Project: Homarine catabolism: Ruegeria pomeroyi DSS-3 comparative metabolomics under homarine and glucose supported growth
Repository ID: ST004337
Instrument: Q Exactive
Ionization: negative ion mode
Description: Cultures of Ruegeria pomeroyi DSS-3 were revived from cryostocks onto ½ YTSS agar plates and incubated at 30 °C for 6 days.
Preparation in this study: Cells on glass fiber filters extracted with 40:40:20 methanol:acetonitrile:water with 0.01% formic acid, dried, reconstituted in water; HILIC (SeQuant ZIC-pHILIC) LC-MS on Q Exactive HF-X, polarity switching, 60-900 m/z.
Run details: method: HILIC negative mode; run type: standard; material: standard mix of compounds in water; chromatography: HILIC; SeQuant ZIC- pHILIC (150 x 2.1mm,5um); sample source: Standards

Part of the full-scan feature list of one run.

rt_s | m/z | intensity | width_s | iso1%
1460 | 90.0085 | 5.9e5 | 60 | -
1461 | 133.0397 | 5.8e5 | 85 | -
1463 | 97.0395 | 1.3e6 | 6 | -
1464 | 65.0133 | 2.8e6 | 35 | -
1464 | 76.9868 | 2.5e6 | 14 | -
1464 | 69.0082 | 1.3e6 | 7 | -
1465 | 110.0236 | 6.8e5 | 80 | -
1465 | 116.0243 | 4.4e5 | 85 | -
1466 | 122.0348 | 3.8e6 | 85 | 6
1466 | 136.0506 | 3.2e6 | 87 | -
1466 | 91.0289 | 2.8e6 | 101 | -
1466 | 125.0345 | 2.8e6 | 72 | -
1466 | 134.0349 | 2.0e6 | 65 | -
1466 | 96.0079 | 1.9e6 | 36 | -
1466 | 152.0456 | 1.5e6 | 80 | -
1466 | 97.0395 | 1.4e6 | 6 | -
1466 | 114.0185 | 1.3e6 | 55 | -
1466 | 110.0348 | 1.2e6 | 41 | -
1466 | 140.0455 | 1.1e6 | 44 | -
1466 | 150.0299 | 1.0e6 | 82 | -
1466 | 139.0503 | 9.2e5 | 74 | -
1466 | 81.0446 | 9.1e5 | 11 | -
1466 | 123.0552 | 7.4e5 | 35 | -
1466 | 146.0350 | 6.3e5 | 87 | -
1466 | 111.0552 | 6.3e5 | 91 | -
1466 | 168.0406 | 5.8e5 | 68 | -
1466 | 135.0189 | 5.8e5 | 55 | -
1466 | 154.0613 | 5.5e5 | 82 | -
1466 | 135.0301 | 4.7e5 | 41 | -
1466 | 149.0347 | 4.5e5 | 69 | -
1466 | 112.0392 | 4.4e5 | 82 | -
1467 | 83.0238 | 9.6e6 | 82 | -
1467 | 107.0239 | 3.0e6 | 41 | 6
1467 | 95.0238 | 2.5e6 | 81 | -
1467 | 92.0242 | 2.3e6 | 15 | -
1467 | 99.0188 | 2.3e6 | 16 | -
1467 | 82.0286 | 2.3e6 | 80 | -
1467 | 66.0085 | 2.0e6 | 6 | -
1467 | 137.0346 | 1.7e6 | 81 | -
1467 | 72.9919 | 1.6e6 | 32 | -
1467 | 124.0505 | 1.1e6 | 36 | -
1467 | 166.0614 | 8.7e5 | 86 | -
1467 | 84.0191 | 6.3e5 | 47 | -
1467 | 112.0028 | 5.6e5 | 37 | -
1467 | 110.0429 | 4.5e5 | 86 | -
1467 | 76.9868 | 2.3e6 | 5 | -
1468 | 90.9701 | 1.6e6 | 29 | -
1468 | 61.9871 | 1.1e6 | 29 | -
1469 | 123.0188 | 9.9e5 | 7 | -
1472 | 123.0552 | 5.3e5 | 4 | -
1475 | 117.0179 | 5.7e5 | 96 | -
1476 | 65.0133 | 2.8e6 | 25 | -
1476 | 92.0242 | 2.4e6 | 26 | -
1476 | 121.0396 | 1.5e6 | 43 | -
1476 | 132.0557 | 1.2e6 | 32 | -
1476 | 138.0299 | 1.1e6 | 59 | -
1476 | 85.0031 | 1.0e6 | 55 | -
1476 | 93.0082 | 1.0e6 | 9 | -
1476 | 100.0028 | 9.5e5 | 50 | -
1476 | 123.0553 | 7.6e5 | 24 | -
1476 | 179.0567 | 6.5e5 | 82 | -
1476 | 94.0034 | 6.2e5 | 61 | -
1476 | 178.0614 | 6.0e5 | 85 | -
1477 | 109.0395 | 7.6e6 | 87 | -
1477 | 182.0564 | 4.7e5 | 71 | -
1478 | 94.9794 | 2.1e6 | 17 | -
1478 | 119.0239 | 1.3e6 | 28 | -
1478 | 80.9639 | 1.1e6 | 14 | -
1478 | 94.0286 | 7.4e5 | 82 | -
1478 | 155.0453 | 5.9e5 | 70 | -
1479 | 66.0085 | 1.3e6 | 4 | -
1479 | 112.9844 | 8.8e5 | 59 | -
1479 | 112.0028 | 5.4e5 | 7 | -
1482 | 74.9926 | 1.6e6 | 26 | -
1482 | 66.0085 | 1.6e6 | 7 | -
1485 | 93.0082 | 1.0e6 | 4 | 5
1485 | 110.0351 | 9.9e5 | 5 | -
1486 | 69.0082 | 1.5e6 | 33 | -
1486 | 119.0239 | 1.2e6 | 6 | -
1487 | 74.0235 | 1.9e6 | 58 | -
1487 | 124.0505 | 9.6e5 | 6 | -
1487 | 80.9639 | 8.8e5 | 14 | -
1487 | 127.0502 | 7.8e5 | 15 | -
1487 | 118.0399 | 6.5e5 | 14 | -
1487 | 135.0189 | 6.0e5 | 22 | -
1488 | 66.0085 | 1.5e6 | 5 | -
1489 | 123.0188 | 1.0e6 | 8 | -
1489 | 81.0446 | 9.3e5 | 8 | -
1490 | 119.0239 | 1.3e6 | 11 | -
1495 | 76.9868 | 2.6e6 | 25 | -
1495 | 66.0085 | 1.7e6 | 5 | -
1496 | 94.9794 | 2.3e6 | 20 | -
1497 | 125.0345 | 2.7e6 | 7 | -
1497 | 72.9919 | 1.6e6 | 13 | -
1497 | 97.0395 | 1.5e6 | 11 | -
1497 | 164.0457 | 1.2e6 | 84 | -
1497 | 124.0505 | 9.0e5 | 4 | -
1497 | 81.0446 | 8.9e5 | 8 | -
1497 | 98.0347 | 5.6e5 | 82 | -
